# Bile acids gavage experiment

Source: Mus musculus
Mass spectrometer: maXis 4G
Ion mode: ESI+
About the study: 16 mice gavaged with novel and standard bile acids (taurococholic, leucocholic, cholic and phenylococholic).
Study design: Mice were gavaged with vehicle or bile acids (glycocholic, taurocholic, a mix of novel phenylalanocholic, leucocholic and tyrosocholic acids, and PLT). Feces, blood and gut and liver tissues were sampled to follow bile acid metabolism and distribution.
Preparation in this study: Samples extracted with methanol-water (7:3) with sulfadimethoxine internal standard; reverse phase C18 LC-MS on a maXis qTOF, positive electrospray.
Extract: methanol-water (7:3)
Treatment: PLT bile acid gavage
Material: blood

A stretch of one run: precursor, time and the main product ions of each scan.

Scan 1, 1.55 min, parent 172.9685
# m/e,Rel. Int.
170.9571,24
156.9654,100
154.9598,21
146.9958,24
142.9883,47
138.9533,88
137.9492,30
136.9419,21
133.9802,66
120.0939,22
116.0235,21
106.9683,26
88.9587,25
84.9641,32

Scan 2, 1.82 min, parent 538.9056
# m/e,Rel. Int.
472.8141,8
465.8648,21
464.8740,38
448.8531,16
447.8657,13
446.8620,100
429.8472,11
428.8516,60
410.8384,16
392.8303,9
386.8975,10
368.8837,49
350.8743,12
136.0630,11

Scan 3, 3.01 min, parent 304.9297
# m/e,Rel. Int.
290.9391,8
281.9120,41
266.9528,15
265.9002,17
264.9058,16
263.9044,100
248.9413,19
234.9488,13
223.0451,7
212.9250,7
194.9106,8
185.1019,9
167.0233,9
110.0727,8

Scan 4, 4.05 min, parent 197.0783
# m/e,Rel. Int.
194.9953,10
192.9843,5
176.9827,8
174.9784,100
168.9674,6
156.9642,27
140.9602,7
138.9526,16
120.9583,5
120.9307,7

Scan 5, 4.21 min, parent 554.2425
# m/e,Rel. Int.
554.2446,100
552.2231,7
538.2469,7
537.2343,13
536.2421,29
519.2187,7
518.2175,14
464.1783,5
411.2509,4
388.8896,5
237.1271,5
225.0841,5
217.0573,5
159.0915,4

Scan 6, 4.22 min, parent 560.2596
# m/e,Rel. Int.
560.2592,100
558.2318,7
557.2321,5
540.2343,5
507.2310,6
394.8110,6
350.8725,7
220.1104,5
191.0884,5
185.0970,5
159.0732,5
148.0292,5
137.0038,6
77.0433,6

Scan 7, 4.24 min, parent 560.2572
# m/e,Rel. Int.
560.2621,100
558.2382,11
554.2387,5
537.2386,5
525.2418,2
512.2436,6
388.8754,2
348.2027,2
243.0095,3
184.0759,3
133.0874,3
126.0270,3
110.0761,3
107.0889,2

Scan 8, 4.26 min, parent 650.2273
# m/e,Rel. Int.
606.2996,6
572.2582,17
558.2432,9
556.2471,15
555.2496,33
555.2020,7
554.2463,100
553.2463,5
552.2099,33
548.7416,5
535.1985,6
534.2023,9
516.1844,15
175.1495,8

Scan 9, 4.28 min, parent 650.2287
# m/e,Rel. Int.
573.2557,11
572.2552,20
571.2164,4
556.2453,19
555.2471,22
554.2454,100
553.2062,7
552.2021,17
536.2323,5
535.2068,4
534.1942,13
333.0610,6
135.0053,5
129.1092,4

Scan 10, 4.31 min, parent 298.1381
# m/e,Rel. Int.
261.1859,6
218.0014,35
209.1340,10
201.9886,8
201.1626,7
199.9911,100
181.9824,12
163.9720,21
131.0882,7
123.1228,7
121.1038,7
119.9228,7
95.0910,7
91.0608,7

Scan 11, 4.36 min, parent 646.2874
# m/e,Rel. Int.
644.0165,11
588.2550,9
574.2611,7
572.2603,27
570.2400,9
558.2346,6
557.2365,6
556.2424,12
555.2574,30
554.2439,100
553.2379,11
552.2339,46
536.2372,5
110.0727,6

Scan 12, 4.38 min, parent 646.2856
# m/e,Rel. Int.
588.2484,6
573.2599,5
572.2507,25
571.2426,10
570.2364,24
558.2413,6
556.2490,6
555.2523,24
554.2451,100
553.2312,15
552.2305,60
536.2371,9
117.0728,5
105.0709,5

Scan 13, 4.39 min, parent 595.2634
# m/e,Rel. Int.
573.2542,10
572.2550,26
570.2388,10
556.2512,8
555.2458,24
554.2416,100
553.2460,6
552.2256,20
536.2385,8
518.2214,6

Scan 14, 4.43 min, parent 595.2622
# m/e,Rel. Int.
573.2534,11
572.2581,35
571.2336,8
570.2371,24
556.2274,5
555.2483,29
554.2441,100
553.2330,11
552.2260,34
536.2670,6
536.2318,12
186.1098,7

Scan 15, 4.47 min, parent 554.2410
# m/e,Rel. Int.
554.2426,100
552.2274,56
538.2338,7
537.2432,12
536.2390,39
534.2208,11
520.2343,4
518.2159,16
516.2160,7
500.2028,3
308.9040,3
287.0667,3
282.0296,3
148.0063,4

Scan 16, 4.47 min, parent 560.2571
# m/e,Rel. Int.
560.2594,100
558.2468,49
558.1808,7
557.7429,6
490.5901,5
428.2756,6
352.8608,5
327.7043,5
308.0235,5
240.1356,5
173.1280,5
133.1095,5
120.0821,5
104.1131,5

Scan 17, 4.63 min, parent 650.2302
# m/e,Rel. Int.
572.2560,16
556.2435,10
555.2487,29
554.2426,100

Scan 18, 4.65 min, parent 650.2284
# m/e,Rel. Int.
573.2566,4
572.2526,10
556.2474,10
555.2487,26
554.2444,100

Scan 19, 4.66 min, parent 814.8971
# m/e,Rel. Int.
812.3984,14
560.2655,32
555.2603,11
554.2501,15
540.2824,13
539.2827,41
538.2805,100
521.2682,11
520.2769,14
502.2487,11
498.2891,25
480.2769,24
463.2775,11
462.2702,17

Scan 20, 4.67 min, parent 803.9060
# m/e,Rel. Int.
561.2670,17
560.2567,35
554.2362,17
539.2816,30
538.2771,86
516.2973,38
499.2924,13
498.2913,58
481.2820,27
480.2757,66
464.2576,14
463.2663,18
462.2674,100
337.2477,18

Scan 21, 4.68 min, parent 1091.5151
# m/e,Rel. Int.
1091.5203,100
1089.5942,8
1089.5267,12
1088.5985,8
1087.5476,8
1077.5822,9
1076.5637,16
1075.5511,20
560.2554,14
554.2453,9
539.2808,10
538.2797,15
499.3024,7
498.2899,11

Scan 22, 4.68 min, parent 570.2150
# m/e,Rel. Int.
570.2178,28
556.2628,9
554.2399,24
552.1949,41
535.1948,21
534.1992,57
518.1758,15
517.1912,34
516.1831,100
515.1887,9
514.1895,16
408.0920,9
337.2518,9
184.0721,15

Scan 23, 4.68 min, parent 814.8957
# m/e,Rel. Int.
812.3962,10
794.8798,7
560.2698,16
554.2495,8
540.2773,12
539.2822,49
538.2797,100
520.2646,21
516.2950,17
499.2881,7
498.2915,30
480.2805,16
462.2647,30
195.1049,6

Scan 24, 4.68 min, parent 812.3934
# m/e,Rel. Int.
749.3606,9
560.2549,12
554.2419,17
539.2849,23
538.2803,100
533.3246,10
521.2729,8
520.2661,28
516.2982,24
502.2552,13
499.2823,10
498.2857,21
480.2706,14
462.2609,34

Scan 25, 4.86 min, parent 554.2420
# m/e,Rel. Int.
554.2435,100
552.2476,3
538.2812,3
538.2387,3
537.2347,5
536.2337,22
519.2198,2
518.2123,3
502.2572,2
413.2618,3
395.2539,2
184.0739,9
148.0053,4
109.0734,2

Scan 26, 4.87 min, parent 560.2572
# m/e,Rel. Int.
560.2594,100
558.2423,17
555.2415,4
554.2522,4
541.2260,3
524.2328,4
478.3279,3
394.9322,3
371.8593,5
359.6918,3
337.2579,5
229.1450,3
149.1374,4
134.0954,5

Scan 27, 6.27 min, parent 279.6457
# m/e,Rel. Int.
246.9888,14
240.0985,18
231.9377,9
216.9767,18
213.9226,10
192.9617,10
192.9114,9
190.9643,24
184.0740,100
181.0269,15
167.0217,10
154.9449,9
125.0071,18
104.1118,27

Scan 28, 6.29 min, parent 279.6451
# m/e,Rel. Int.
240.0981,31
228.9758,14
216.9770,28
210.9194,8
198.9707,18
190.9659,24
184.0747,100
181.0284,24
172.9550,10
166.0649,11
162.9478,11
136.9343,15
125.0048,31
104.1108,26

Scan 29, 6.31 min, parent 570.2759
# m/e,Rel. Int.
481.2292,5
464.2195,4
386.2873,5
385.2749,7
362.2798,4
361.2676,9
207.9969,13
184.0742,100
159.1176,4
125.0042,12
117.0742,4

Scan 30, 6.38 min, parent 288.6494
# m/e,Rel. Int.
274.0118,22
270.9695,21
256.0027,68
252.9601,17
240.1006,27
237.9935,26
216.9763,23
214.9404,36
184.0748,100
181.0259,18
131.0033,23
125.0023,72
104.1130,22
102.0970,23

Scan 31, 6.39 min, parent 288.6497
# m/e,Rel. Int.
274.0247,8
256.0038,35
252.9564,9
240.0981,28
237.9940,9
228.9730,13
216.9807,21
214.9364,13
198.9671,17
190.9617,25
184.0743,100
181.0248,21
125.0013,16
104.1133,28

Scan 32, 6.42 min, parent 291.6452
# m/e,Rel. Int.
246.9898,20
228.9763,55
216.9774,44
198.9666,18
192.9586,16
190.9645,52
184.0739,100
172.9525,24
149.0141,19
136.9332,36
131.0039,12
125.0038,12
112.9937,15
104.1112,37

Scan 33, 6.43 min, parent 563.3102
# m/e,Rel. Int.
544.3421,11
526.3313,5
520.3272,7
508.2619,11
507.2448,90
503.1861,8
498.2051,5
497.1955,21
479.1984,8
473.1899,8
302.0700,5
184.0747,33
146.9817,5
104.1103,100

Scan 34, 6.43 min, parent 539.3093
# m/e,Rel. Int.
502.3146,5
484.2461,9
483.2447,100
483.1938,4
480.4674,7
473.1938,5
359.2481,5
337.2691,5
184.0737,9
146.9834,15
104.1106,58

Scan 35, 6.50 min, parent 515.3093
# m/e,Rel. Int.
459.2458,100
396.2159,5
367.3065,6
348.0086,6
347.1809,7
325.1653,6
314.2718,9
313.2726,67
240.0966,10
184.0710,17
160.1415,5
146.9823,57
104.1119,10
86.0997,7

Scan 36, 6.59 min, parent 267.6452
# m/e,Rel. Int.
244.0254,8
228.9775,18
216.9786,30
198.9677,15
190.9630,27
185.0786,12
184.0740,100
172.9540,11
154.9437,10
149.0145,18
131.0054,10
112.9952,19
104.1119,48
86.1008,10

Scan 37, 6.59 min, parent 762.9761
# m/e,Rel. Int.
762.9809,8
519.3204,22
518.3169,100
496.3380,7
459.2449,10
184.0746,5
104.1110,82
104.0898,4

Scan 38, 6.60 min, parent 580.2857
# m/e,Rel. Int.
580.2908,7
534.2877,19
478.2550,40
467.2038,14
449.1894,9
438.1949,8
437.1934,26
272.9881,7
254.9965,8
228.9732,11
216.9774,39
184.0745,15
146.9816,8
104.1108,100

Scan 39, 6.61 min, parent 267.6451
# m/e,Rel. Int.
228.9782,15
217.9815,10
216.9781,43
198.9674,19
190.9635,35
184.0739,100
172.9527,16
162.9496,10
154.9435,11
149.0152,10
131.0026,17
125.0039,12
104.1105,46
86.0997,9

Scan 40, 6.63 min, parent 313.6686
# m/e,Rel. Int.
296.0624,10
294.8968,9
228.9733,17
216.9776,19
198.9716,9
193.1274,6
184.0734,100
172.9563,8
167.0220,7
149.0207,9
131.0036,10
109.1056,7
104.1122,33
86.1046,7

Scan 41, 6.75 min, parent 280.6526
# m/e,Rel. Int.
246.9903,11
228.9779,36
216.9789,43
198.9694,12
190.9645,21
184.0730,100
167.0227,10
149.0146,12
136.9345,11
131.0051,11
125.0018,16
112.9953,15
104.1108,32
86.1028,10

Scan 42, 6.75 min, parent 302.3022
# m/e,Rel. Int.
254.2887,14
228.9751,23
216.9798,26
210.9646,14
198.9679,14
190.9648,33
184.0760,100
172.9531,23
154.9427,19
149.0152,18
136.9329,14
131.0041,15
125.0047,12
104.1097,29

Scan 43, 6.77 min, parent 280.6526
# m/e,Rel. Int.
228.9776,27
216.9794,51
198.9708,16
190.9627,41
184.0737,100
167.0261,12
154.9453,13
149.0152,17
136.9343,12
131.0053,22
125.0019,16
112.9950,15
104.1111,46
86.1024,14

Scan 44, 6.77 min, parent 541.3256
# m/e,Rel. Int.
486.2605,6
485.2625,100
484.2525,5
483.2403,9
480.4883,5
339.2873,14
184.0736,13
146.9862,12
104.1111,78

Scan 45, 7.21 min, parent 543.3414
# m/e,Rel. Int.
506.3587,6
488.2807,11
487.2763,100
341.3033,9
146.9838,8
104.1106,61
86.1017,4

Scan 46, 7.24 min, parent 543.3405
# m/e,Rel. Int.
506.3563,6
488.2818,9
487.2765,100
341.3040,6
104.1109,52

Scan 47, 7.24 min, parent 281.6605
# m/e,Rel. Int.
258.0378,8
244.0261,9
228.9783,25
216.9791,34
192.9547,15
190.9591,15
184.0739,100
172.9539,12
162.9491,11
149.0144,10
131.0042,13
112.9965,22
104.1096,24
86.1038,12

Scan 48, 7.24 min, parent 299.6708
# m/e,Rel. Int.
244.0302,16
240.0979,8
228.9748,21
216.9783,31
192.9601,8
190.9607,12
185.0755,16
184.0739,100
172.9548,15
149.0174,17
136.9355,9
124.9950,8
112.9913,14
104.1108,17

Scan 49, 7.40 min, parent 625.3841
# m/e,Rel. Int.
623.0328,14
622.0276,33
185.0791,8
184.0735,100
125.0046,7

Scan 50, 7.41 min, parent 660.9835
# m/e,Rel. Int.
601.3044,15
599.2838,5
598.7617,5
490.8296,6
478.3224,8
477.3221,15
476.3553,5
468.8020,6
377.2212,5
287.0309,6
185.0752,15
184.0739,100
146.9861,15
86.1023,7

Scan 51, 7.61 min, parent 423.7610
# m/e,Rel. Int.
420.2444,27
387.2106,66
369.1943,23
367.2827,54
343.1852,44
331.2117,59
265.2562,27
255.1718,22
240.0336,23
184.0717,33
162.1124,26
157.0352,23
144.1074,52
85.0338,100

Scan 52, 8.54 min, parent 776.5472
# m/e,Rel. Int.
774.5507,7
731.4766,7
721.4791,58
597.4810,52
575.5025,15
385.2837,10
231.1427,7
191.1354,8
185.0813,12
184.0747,64
164.0114,20
146.9842,100
135.0080,10
133.0930,10

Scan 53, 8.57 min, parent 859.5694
# m/e,Rel. Int.
840.5400,5
798.4887,7
725.5435,6
675.6975,5
601.5016,5
499.5918,6
207.9981,19
185.0765,21
184.0727,100
178.1123,5
146.9869,6
135.0079,5
133.0881,10
127.0836,6

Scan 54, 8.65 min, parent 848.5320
# m/e,Rel. Int.
791.4421,21
782.5634,11
781.5645,27
780.5569,34
723.4730,8
722.4933,10
721.4744,11
667.4617,8
597.4911,15
184.0751,100
146.9825,18
133.0893,11
89.0655,8
79.0601,9

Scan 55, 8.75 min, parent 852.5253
# m/e,Rel. Int.
850.5245,7
794.4638,7
793.4493,13
792.4420,6
791.4465,8
781.5657,6
780.5498,6
671.4644,6
670.4752,8
669.4681,7
185.0780,4
184.0741,100
177.1125,5
101.0634,5

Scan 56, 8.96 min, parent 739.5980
# m/e,Rel. Int.
385.2300,5
385.1930,6
383.3013,5
382.2979,31
381.2951,100
380.1987,5
379.1733,4
314.9937,4
199.0924,6
191.1302,7
185.0831,5
184.0742,50
165.0539,4
133.0837,9

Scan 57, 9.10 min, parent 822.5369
# m/e,Rel. Int.
820.5653,7
755.5239,8
754.5272,13
753.5727,10
695.5160,11
694.5115,13
637.4966,11
593.3431,7
205.1411,7
199.0952,8
184.0747,100
147.1036,7
146.9842,15
133.0893,10

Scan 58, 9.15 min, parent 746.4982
# m/e,Rel. Int.
744.4857,8
705.4807,7
603.5380,16
385.2317,35
381.1960,7
213.1061,8
184.0744,100
179.0693,7
177.1157,9
164.0113,23
149.1371,9
133.0893,16
120.9680,16
85.0684,7

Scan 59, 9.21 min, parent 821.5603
# m/e,Rel. Int.
821.5590,5
780.5691,5
761.4781,5
756.5633,5
754.5434,10
753.5806,6
697.4811,5
696.4323,4
695.5323,5
359.2112,4
207.1324,5
185.0771,10
184.0742,100
159.1446,5

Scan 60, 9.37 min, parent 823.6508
# m/e,Rel. Int.
820.5323,7
754.5349,9
753.5819,10
694.5323,8
442.3376,8
441.3297,41
424.3256,44
423.3182,100
205.1432,9
193.0806,9
184.0742,72
146.9876,22
133.0888,14
87.0515,8

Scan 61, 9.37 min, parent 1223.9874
# m/e,Rel. Int.
1171.1870,5
825.6340,4
824.6672,18
823.6603,14
812.5522,5
803.4171,5
753.5931,6
443.3428,5
442.3217,8
441.3345,31
424.3251,37
423.3199,100
261.0537,5
204.0864,6

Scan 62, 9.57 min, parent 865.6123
# m/e,Rel. Int.
865.6248,23
806.5683,18
796.5330,9
747.4913,9
496.2941,14
495.2982,100
403.2269,8
393.2993,31
270.9750,9
207.1055,8
199.0992,8
184.0753,12
156.1035,9
133.0864,15

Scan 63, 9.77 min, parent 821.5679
# m/e,Rel. Int.
756.5454,13
754.5345,12
753.5807,12
694.5189,5
482.2863,6
398.2816,5
373.2157,5
247.1984,5
205.1424,5
185.0843,9
184.0738,100
146.9819,9
132.1124,6
104.0995,5

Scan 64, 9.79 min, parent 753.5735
# m/e,Rel. Int.
696.4691,15
695.4717,12
694.5132,35
611.5364,11
571.4659,18
570.5208,31
549.4871,18
390.3086,22
389.3024,47
191.1324,11
184.0746,100
164.0123,13
146.9846,59
131.0872,15

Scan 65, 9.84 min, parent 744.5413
# m/e,Rel. Int.
604.5523,11
603.5274,16
560.4724,11
559.4554,9
537.4912,8
316.1854,8
309.1323,7
265.2498,8
255.1060,6
184.0753,100
177.1073,7
146.9870,9
134.0949,6
125.0029,11

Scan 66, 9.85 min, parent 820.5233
# m/e,Rel. Int.
820.5206,17
818.5549,6
806.5457,6
761.4574,8
756.5244,9
754.5323,10
753.5723,12
694.5040,8
466.8469,6
184.0731,100
181.0891,8
164.0112,9
147.1038,6
146.9831,14

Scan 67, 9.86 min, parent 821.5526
# m/e,Rel. Int.
819.5746,11
818.5588,7
756.5496,14
755.5920,7
755.5294,9
754.5247,8
753.6019,9
694.5209,7
639.4882,6
371.0307,6
311.1556,6
191.1281,7
184.0733,100
167.9799,9

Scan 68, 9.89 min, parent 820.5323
# m/e,Rel. Int.
818.5733,8
800.5524,5
756.5788,11
754.5208,6
747.4927,5
381.1859,6
280.1970,5
191.1236,8
185.0755,8
184.0739,100
181.0854,5
159.1496,5
146.9879,7
95.0900,5

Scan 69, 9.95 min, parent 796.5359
# m/e,Rel. Int.
780.5554,6
737.4365,11
599.4831,6
522.9765,7
380.1537,6
357.3006,7
339.1430,6
184.0747,100
176.0741,6
164.0220,6
146.9830,18
145.1243,6
126.0311,6
119.0926,7

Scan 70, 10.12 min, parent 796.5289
# m/e,Rel. Int.
796.5345,28
782.5366,9
737.4582,10
614.4774,11
613.4728,12
425.1882,7
365.1880,8
353.1541,7
270.9701,8
184.0752,100
146.9822,7
133.0914,7
117.0912,7
81.0756,8

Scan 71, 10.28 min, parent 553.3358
# m/e,Rel. Int.
551.6274,59
550.6263,100
550.5591,9
499.2952,9
498.2802,18
497.2772,77
442.2155,7
441.2153,33
421.2892,7
144.9421,8
142.9390,9
138.0994,7
137.0596,7
132.9906,11

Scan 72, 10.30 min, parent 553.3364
# m/e,Rel. Int.
551.6218,49
551.3481,11
550.6210,100
511.2795,5
498.2682,14
497.2728,34
441.2070,8
323.1572,5
252.1473,5
237.1080,7
223.0919,8
193.0896,10
189.0175,7
135.0067,8

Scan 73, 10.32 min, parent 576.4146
# m/e,Rel. Int.
574.5154,16
573.4875,21
475.2952,21
419.2263,16
363.1651,47
307.0969,17
270.9729,12
240.9037,17
175.0358,13
165.0804,13
164.9217,55
142.9400,36
135.0058,100
123.0419,12

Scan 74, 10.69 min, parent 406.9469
# m/e,Rel. Int.
405.2252,13
405.1644,10
351.1716,9
279.1543,6
273.1410,7
265.1060,7
237.1103,9
195.0974,13
187.0328,6
179.1043,7
136.0081,6
135.0054,100
121.1031,6
120.9928,6

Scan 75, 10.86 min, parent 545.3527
# m/e,Rel. Int.
545.3563,18
543.4747,5
270.9752,5
178.0198,8
177.0145,100
135.0042,18

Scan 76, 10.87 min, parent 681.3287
# m/e,Rel. Int.
547.3372,8
546.3630,13
545.3542,100
351.1362,7
339.1459,7
270.9776,18
223.0937,7
216.9293,8
181.0769,10
179.0217,7
178.0170,10
177.0155,72
158.9728,8
135.0073,16

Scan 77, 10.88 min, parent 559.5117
# m/e,Rel. Int.
559.5161,100
557.4935,25
448.2220,6
338.1242,6
298.0270,8
288.1157,7
253.1355,9
242.9187,7
226.9469,10
179.0657,11
177.0120,7
175.0402,7
158.9654,20
123.0814,8

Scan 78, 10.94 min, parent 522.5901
# m/e,Rel. Int.
522.5946,100
481.2849,16
317.1713,7
293.1666,7
279.1596,10
279.1224,7
270.3133,12
233.1196,11
205.0460,7
179.0707,9
137.0620,7
135.0059,18
132.9887,11
123.0428,10

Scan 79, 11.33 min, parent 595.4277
# m/e,Rel. Int.
325.1126,8
312.3217,7
295.1481,7
274.9182,6
251.1564,6
237.1054,8
227.0905,100
199.1037,6
195.0993,10
191.0362,6
190.0511,9
181.0818,9
177.0563,15
135.0081,13

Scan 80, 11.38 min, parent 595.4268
# m/e,Rel. Int.
593.3251,5
509.1613,5
488.4283,5
325.2010,6
296.3328,5
295.1502,5
253.1368,5
251.1217,6
228.0933,13
227.0880,100
189.0124,7
182.0815,5
178.0925,6
85.1093,4

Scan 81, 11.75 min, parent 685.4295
# m/e,Rel. Int.
685.4265,100
683.5380,6
389.2220,6
352.1833,6
323.1420,8
249.1055,7
237.1100,6
226.9397,8
184.0649,6
183.0623,9
175.0405,6
157.9886,6
138.0705,6
135.0023,6

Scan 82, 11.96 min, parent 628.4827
# m/e,Rel. Int.
562.4987,10
561.4974,24
560.4972,100
359.2541,6
327.1664,6
311.2908,8
289.0762,6
285.0005,6
250.2536,6
195.0825,7
181.0853,11
162.9975,10
135.0053,17
123.0420,7

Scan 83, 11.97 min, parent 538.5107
# m/e,Rel. Int.
311.2925,8
295.1508,7
295.1139,6
282.2789,26
276.1515,6
266.2769,8
265.2701,12
264.2675,100
252.2690,15
195.1026,10
179.0706,7
135.1184,7
135.0105,7
121.1051,7

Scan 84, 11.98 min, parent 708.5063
# m/e,Rel. Int.
664.4549,20
663.4507,41
609.3931,8
608.3973,31
607.3893,80
553.3409,7
552.3300,39
551.3255,100
497.2679,5
496.2670,24
495.2650,72
439.1965,9

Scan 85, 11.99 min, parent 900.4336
# m/e,Rel. Int.
765.2327,5
686.4503,5
560.5049,6
362.9322,12
287.0896,5
280.2639,6
252.1320,7
239.2543,6
237.1116,5
235.1259,10
226.9523,100
162.9975,6
158.9640,15
104.9931,6

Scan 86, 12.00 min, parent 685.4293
# m/e,Rel. Int.
685.4341,100

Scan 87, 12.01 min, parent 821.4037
# m/e,Rel. Int.
688.4582,4
687.4399,13
686.4425,54
685.4377,100
439.2340,4
342.0641,5
226.9624,5
216.9228,4
211.0963,6
146.9849,6

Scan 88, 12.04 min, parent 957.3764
# m/e,Rel. Int.
686.4490,6
685.4444,11
297.1624,6
297.1306,8
296.1548,16
295.1506,83
294.9361,25
293.1700,20
293.1352,25
291.1941,4
291.1212,9
237.1087,6
226.9523,100
158.9693,22

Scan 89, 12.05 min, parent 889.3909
# m/e,Rel. Int.
755.5476,6
687.4626,8
685.4330,11
412.0710,6
403.0325,5
250.1316,6
239.9916,7
237.1394,7
229.0646,5
227.9619,9
226.9521,100
159.9527,5
158.9662,62
90.9758,13

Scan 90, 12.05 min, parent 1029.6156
# m/e,Rel. Int.
370.1974,10
369.2244,8
369.1825,58
368.2119,18
368.1780,16
367.1748,100
366.1954,10
365.1895,38
365.1551,16
363.1433,11
362.9250,8
298.0196,7
227.9537,9
226.9535,70

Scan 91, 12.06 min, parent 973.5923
# m/e,Rel. Int.
685.4401,8
362.9214,7
313.1581,20
312.1480,11
311.1458,100
311.0100,6
309.1645,28
309.1290,12
307.1548,20
307.1106,8
226.9499,9
193.0863,6
181.0847,14
153.0529,6
